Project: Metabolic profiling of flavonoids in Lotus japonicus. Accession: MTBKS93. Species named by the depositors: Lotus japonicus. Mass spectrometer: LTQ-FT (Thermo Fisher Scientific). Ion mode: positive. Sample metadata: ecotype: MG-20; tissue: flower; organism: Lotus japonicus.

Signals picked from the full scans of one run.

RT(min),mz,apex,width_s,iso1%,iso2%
52.38,561.832,3.7e3,56,73,-
52.44,1239.529,5.8e3,20,-,-
52.44,270.306,4.8e3,112,-,-
52.48,405.459,1.5e4,29,32,-
52.48,235.180,1.0e4,36,-,-
52.48,408.496,6.4e3,18,-,-
52.48,405.713,3.1e3,35,-,-
52.53,304.641,1.3e4,121,32,-
52.53,1224.627,7.1e3,90,-,-
52.53,270.308,4.7e3,83,-,-
52.64,812.922,4.6e3,25,-,-
52.64,405.468,4.5e3,36,-,-
52.64,1139.603,4.4e3,23,-,-
52.68,367.237,5.5e3,21,76,-
52.75,406.495,5.8e3,129,-,-
52.86,405.710,8.8e3,171,-,-
52.97,275.426,3.4e3,23,-,-
53.03,841.851,4.2e3,39,-,-
53.09,1217.549,6.5e3,30,-,-
53.09,367.235,5.9e3,44,-,-
53.13,609.267,1.7e4,134,-,-
53.13,405.459,1.5e4,70,-,-
53.13,235.180,9.8e3,24,-,-
53.13,551.342,9.1e3,102,-,-
53.13,812.966,6.5e3,70,-,-
53.32,409.495,4.1e3,20,-,-
53.36,811.394,9.0e3,23,-,-
53.36,551.844,4.4e3,71,-,-
53.43,843.375,9.2e3,30,-,-
53.53,420.687,5.3e3,44,-,-
53.59,408.488,6.2e3,241,-,-
53.59,1224.625,5.7e3,32,-,-
53.59,561.828,4.3e3,96,-,-
53.59,367.572,4.2e3,41,-,-
53.59,820.995,3.5e3,50,-,-
53.65,407.497,7.7e3,26,-,-
53.65,1126.683,6.8e3,40,-,-
53.70,561.839,8.4e3,196,-,-
53.70,235.180,7.5e3,16,-,-
53.70,841.349,6.1e3,99,-,-
53.80,1103.208,3.6e3,34,-,-
53.86,1362.257,1.1e4,28,-,-
53.86,367.237,5.3e3,20,-,-
53.92,405.710,5.8e3,37,-,-
53.92,408.995,3.9e3,99,-,-
53.98,841.875,3.8e4,216,-,-
53.98,1362.757,7.8e3,14,-,-
53.98,562.341,6.3e3,57,-,-
53.98,409.491,5.5e3,111,-,-
53.98,270.141,5.3e3,30,-,-
53.98,420.687,3.2e3,34,-,-
54.04,841.851,6.2e3,97,-,-
54.04,1105.705,5.7e3,64,-,-
54.04,270.306,4.5e3,28,-,-
54.16,909.912,5.1e3,25,-,-
54.27,1030.885,3.9e3,34,-,-
54.33,1225.628,3.9e3,14,-,-
54.72,859.983,4.5e3,20,-,-
54.78,405.710,6.8e3,55,-,-
54.78,406.489,2.5e3,30,-,-
54.90,408.494,7.2e3,40,38,-
54.90,1101.521,6.4e3,48,-,-
54.90,561.830,5.9e3,39,-,-
54.90,810.374,5.4e3,21,-,-
54.90,406.496,4.1e3,101,-,-
54.90,1102.626,3.7e3,21,-,-
55.01,818.410,1.3e4,50,-,-
55.13,551.851,8.5e3,42,-,-
55.13,841.349,5.3e3,46,-,-
55.13,367.564,4.8e3,63,-,-
55.13,305.142,4.4e3,53,-,-
55.20,270.140,4.5e3,43,-,-
55.26,842.874,2.9e4,60,-,-
55.26,812.419,8.8e3,86,-,-
55.26,1101.853,5.7e3,53,-,-
55.31,905.915,1.2e4,131,-,-
55.31,409.484,4.0e3,47,-,-
55.31,270.137,3.8e3,36,-,-
55.38,1118.675,9.0e3,67,57,-
55.38,559.361,5.7e3,107,-,-
55.44,1141.646,7.2e3,32,-,-
55.44,367.237,6.3e3,51,-,-
55.44,270.308,4.6e3,82,-,-
55.44,817.964,4.3e3,28,-,-
55.44,562.346,3.8e3,28,-,-
55.48,1217.550,5.0e3,50,-,-
55.48,1362.762,4.9e3,32,-,-
55.54,906.919,5.8e3,40,-,-
55.61,405.460,1.0e4,43,-,-
55.67,1126.684,4.4e3,72,-,-
55.67,406.497,3.8e3,43,-,-
55.79,610.270,5.7e3,133,-,-
55.79,812.966,5.3e3,72,-,-
55.86,810.376,3.5e3,36,-,-
55.92,409.490,5.3e3,32,-,-
55.92,550.834,4.3e3,30,-,-
55.98,304.642,6.0e3,28,-,-
56.04,841.349,4.2e3,36,-,-
56.27,1101.522,4.0e3,33,-,-
56.64,1141.651,5.4e3,30,-,-
